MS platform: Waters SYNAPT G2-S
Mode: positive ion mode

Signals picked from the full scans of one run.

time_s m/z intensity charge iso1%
484 143.981 7.2e2 - -
489 261.111 2.0e3 - -
489 622.304 1.6e3 - -
489 343.190 1.6e3 - -
489 399.177 1.4e3 - -
489 612.349 1.1e3 - -
489 812.668 9.9e2 - -
489 786.663 8.7e2 - -
492 279.122 2.3e3 - -
492 221.081 2.2e3 - -
492 229.141 1.5e3 - -
492 102.955 1.2e3 - -
492 123.117 1.2e3 - -
492 235.169 1.0e3 - -
492 171.100 9.4e2 - -
492 103.956 8.1e2 - -
492 163.112 7.5e2 - -
496 603.290 2.6e3 1 37
496 140.069 2.5e3 - -
496 321.241 1.5e3 - -
496 343.194 1.4e3 - -
496 395.329 1.1e3 - -
496 623.349 9.8e2 - -
496 743.539 8.6e2 - -
496 604.537 7.6e2 - -
501 259.167 2.5e3 - -
501 373.199 2.2e3 - -
501 592.261 2.2e3 1 43
501 374.199 2.2e3 - -
501 133.064 2.1e3 - -
501 307.188 1.9e3 - -
501 533.283 1.6e3 - -
501 342.308 1.5e3 - -
501 165.991 1.2e3 - -
501 293.210 1.2e3 - -
501 629.546 1.1e3 - -
501 745.476 1.1e3 - -
501 814.529 1.0e3 - -
501 443.204 7.5e2 - -
505 558.217 1.1e3 - -
505 717.522 9.9e2 - -
513 547.281 2.3e3 - -
531 836.454 2.5e3 - -
531 788.430 2.1e3 - -
531 732.400 2.0e3 - -
540 778.446 2.5e3 - -
540 760.396 2.2e3 - -
549 734.420 2.4e3 - -
549 784.436 2.2e3 - -
552 802.442 2.0e3 - -
552 670.405 1.9e3 - -
552 651.528 1.7e3 - -
556 842.474 2.5e3 - -
556 742.418 1.9e3 - -
561 846.499 1.9e3 - -
565 661.478 2.5e3 - -
565 812.664 2.5e3 - -
565 815.697 2.4e3 - -
565 810.444 2.0e3 - -
565 842.512 2.0e3 - -
570 629.547 2.4e3 - -
570 616.600 2.3e3 - -
570 810.487 2.3e3 - -
570 752.518 2.1e3 - -
570 812.460 1.7e3 - -
579 621.483 2.4e3 - -
579 804.501 2.3e3 - -
579 826.491 2.0e3 - -
579 826.476 1.9e3 - -
582 756.483 2.3e3 - -
582 171.149 2.3e3 - -
582 783.513 1.6e3 - -
591 598.487 2.6e3 - -
591 722.434 2.4e3 - -
591 773.513 2.2e3 - -
591 747.499 1.2e3 - -
591 807.518 1.0e3 - -
595 759.984 1.8e3 - -
595 794.060 1.7e3 - -
595 759.952 1.7e3 2 67
595 759.426 1.5e3 1 69
595 759.772 1.5e3 - -
595 760.075 7.3e2 - -
595 759.872 7.3e2 3 172
600 726.465 1.9e3 - -
600 760.037 1.4e3 - -
600 758.994 1.2e3 - -
600 760.015 1.0e3 2 74
600 626.518 9.4e2 - -
600 759.455 9.3e2 - -
600 758.722 9.2e2 - -
600 759.167 6.3e2 - -
603 791.551 1.7e3 - -
603 758.642 1.6e3 - -
603 758.470 1.5e3 - -
603 760.229 1.3e3 - -
603 760.797 9.1e2 - -
603 760.325 6.4e2 - -
608 599.500 2.5e3 1 44
608 760.306 8.0e2 - -
